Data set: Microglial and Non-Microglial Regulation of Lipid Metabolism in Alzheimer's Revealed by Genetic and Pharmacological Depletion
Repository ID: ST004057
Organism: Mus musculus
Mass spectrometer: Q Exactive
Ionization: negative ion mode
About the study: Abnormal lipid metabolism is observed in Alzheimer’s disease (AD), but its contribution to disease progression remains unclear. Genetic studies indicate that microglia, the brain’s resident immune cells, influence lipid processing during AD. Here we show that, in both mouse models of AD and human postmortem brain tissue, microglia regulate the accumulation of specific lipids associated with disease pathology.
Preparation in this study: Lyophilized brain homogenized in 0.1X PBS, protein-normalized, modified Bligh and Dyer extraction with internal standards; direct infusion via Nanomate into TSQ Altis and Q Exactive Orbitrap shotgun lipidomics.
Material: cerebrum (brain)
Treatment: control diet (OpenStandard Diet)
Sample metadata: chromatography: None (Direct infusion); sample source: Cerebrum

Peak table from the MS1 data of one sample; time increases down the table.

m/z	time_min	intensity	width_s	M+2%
972.914	3.56	8.8e3	5	-
934.422	3.56	8.0e3	20	-
645.910	3.56	8.0e3	4	-
674.967	3.56	8.0e3	24	-
642.960	3.56	7.9e3	8	-
909.547	3.56	7.1e3	4	-
961.936	3.56	7.0e3	17	-
911.888	3.57	1.2e4	17	-
904.615	3.57	1.1e4	27	-
624.970	3.57	1.0e4	5	-
784.432	3.57	7.6e3	9	-
776.957	3.57	7.2e3	14	-
639.297	3.57	7.1e3	8	-
834.429	3.58	7.2e3	5	-
626.967	3.58	8.7e3	4	-
595.913	3.58	8.6e3	8	-
822.943	3.58	7.4e3	4	-
673.478	3.58	7.3e3	28	-
724.448	3.58	6.6e3	5	-
845.563	3.58	5.7e3	5	-
620.863	3.59	1.2e4	7	-
989.926	3.59	7.5e3	9	-
794.566	3.59	5.7e3	7	-
880.941	3.60	1.1e4	10	-
706.937	3.60	8.6e3	3	-
749.478	3.60	6.9e3	5	-
811.895	3.63	9.8e3	24	-
806.529	3.63	8.3e3	12	-
863.655	3.63	7.3e3	13	-
582.983	3.63	6.1e3	4	-
756.419	3.65	1.0e4	18	-
936.916	3.65	1.0e4	5	-
668.443	3.66	1.3e4	7	-
902.952	3.66	1.0e4	14	-
850.520	3.66	8.1e3	6	-
670.347	3.66	7.7e3	3	-
868.430	3.66	7.1e3	6	-
993.923	3.67	1.0e4	9	-
718.464	3.67	1.0e4	6	-
601.446	3.67	9.3e3	5	-
676.963	3.67	7.8e3	5	-
556.964	3.67	7.7e3	5	-
721.860	3.67	7.6e3	6	-
706.938	3.67	7.6e3	5	-
902.836	3.67	7.5e3	4	-
834.429	3.67	7.1e3	7	-
792.429	3.67	7.1e3	4	-
894.888	3.67	7.0e3	5	-
593.285	3.67	6.9e3	12	-
652.949	3.67	6.8e3	5	-
942.805	3.67	6.5e3	8	-
690.963	3.67	6.3e3	8	-
654.961	3.67	6.2e3	8	-
858.943	3.68	6.3e3	7	-
874.922	3.69	1.2e4	9	-
967.921	3.69	9.9e3	7	-
782.508	3.69	9.5e3	8	-
816.925	3.69	8.6e3	14	-
975.416	3.69	8.5e3	5	-
749.530	3.69	8.1e3	10	-
859.523	3.69	7.6e3	4	-
765.308	3.69	7.2e3	6	-
705.453	3.69	7.2e3	8	-
984.823	3.69	7.2e3	7	-
840.952	3.69	6.7e3	6	-
833.551	3.69	6.7e3	9	-
777.511	3.69	6.7e3	17	-
909.546	3.69	6.6e3	4	-
722.950	3.69	6.3e3	7	-
813.539	3.69	6.3e3	7	-
803.516	3.69	5.6e3	4	-
681.958	3.69	5.5e3	2	-
784.432	3.70	7.0e3	7	-
848.635	3.71	6.5e3	12	-
766.567	3.71	6.3e3	6	-
880.508	3.71	5.8e3	8	-
780.515	3.72	7.4e3	5	-
596.998	3.72	6.0e3	5	-
901.425	3.72	9.6e3	29	-
623.955	3.72	8.0e3	4	-
907.925	3.72	7.7e3	12	-
796.559	3.72	7.4e3	8	-
845.563	3.72	5.9e3	5	-
862.605	3.72	5.8e3	6	-
573.958	3.74	6.4e3	7	-
578.912	3.75	1.1e4	15	-
820.560	3.75	8.2e3	10	-
599.423	3.75	7.4e3	15	-
723.515	3.75	6.1e3	5	-
936.918	3.75	5.5e3	4	-
849.639	3.75	4.6e3	5	-
841.532	3.76	6.6e3	10	-
836.924	3.76	5.0e3	5	-
884.425	3.81	9.4e3	6	-
673.951	3.81	9.3e3	7	-
961.884	3.81	9.1e3	8	-
572.959	3.81	9.0e3	17	-
696.992	3.81	6.7e3	5	-
758.531	3.81	6.0e3	4	-
556.947	3.81	5.6e3	5	-
852.953	3.82	8.6e3	4	-
595.437	3.82	8.3e3	13	-
554.968	3.82	7.5e3	10	-
582.983	3.82	6.5e3	4	-
661.427	3.82	6.3e3	11	-
640.966	3.82	6.1e3	3	-
607.960	3.82	6.0e3	4	-
752.942	3.82	5.7e3	8	-
584.978	3.83	7.3e3	8	-
691.526	3.83	7.2e3	4	-
888.847	3.83	6.8e3	5	-
754.956	3.83	6.7e3	10	-
706.937	3.83	6.6e3	12	-
722.950	3.83	6.6e3	5	-
558.963	3.83	6.3e3	5	-
681.959	3.83	6.3e3	4	-
741.930	3.84	8.0e3	6	-
701.943	3.84	7.4e3	6	-
973.834	3.84	5.9e3	9	-
943.926	3.84	5.9e3	4	-
849.844	3.84	5.5e3	7	-
916.918	3.85	1.3e4	5	-
608.941	3.85	1.1e4	5	-
843.933	3.85	8.9e3	6	-
749.477	3.85	8.1e3	4	-
659.439	3.85	8.0e3	7	-
859.524	3.85	8.0e3	4	-
756.380	3.85	7.9e3	4	-
901.425	3.85	7.8e3	8	-
901.541	3.85	7.5e3	4	-
874.920	3.85	7.4e3	6	-
853.948	3.85	6.6e3	5	-
828.896	3.85	6.6e3	7	-
776.958	3.85	6.5e3	7	-
727.444	3.85	6.1e3	4	-
603.250	3.85	5.8e3	6	-
791.938	3.86	1.3e4	7	-
818.433	3.86	1.1e4	4	-
805.519	3.86	9.2e3	5	-
910.429	3.86	8.1e3	9	-
556.964	3.86	7.4e3	9	-
652.949	3.86	7.2e3	9	-
919.941	3.86	5.3e3	4	-
655.949	3.86	6.6e3	27	-
670.347	3.87	7.6e3	13	-
807.931	3.88	9.5e3	4	-
909.546	3.88	5.6e3	6	-
742.421	3.91	1.2e4	7	-
813.538	3.91	6.6e3	5	-
889.935	3.91	4.7e3	4	-
735.441	3.93	5.9e3	7	-
754.403	3.94	5.9e3	5	-
826.534	3.95	8.3e3	9	-
782.508	3.95	8.1e3	7	-
691.526	3.95	6.3e3	4	-
919.942	3.97	5.7e3	3	-
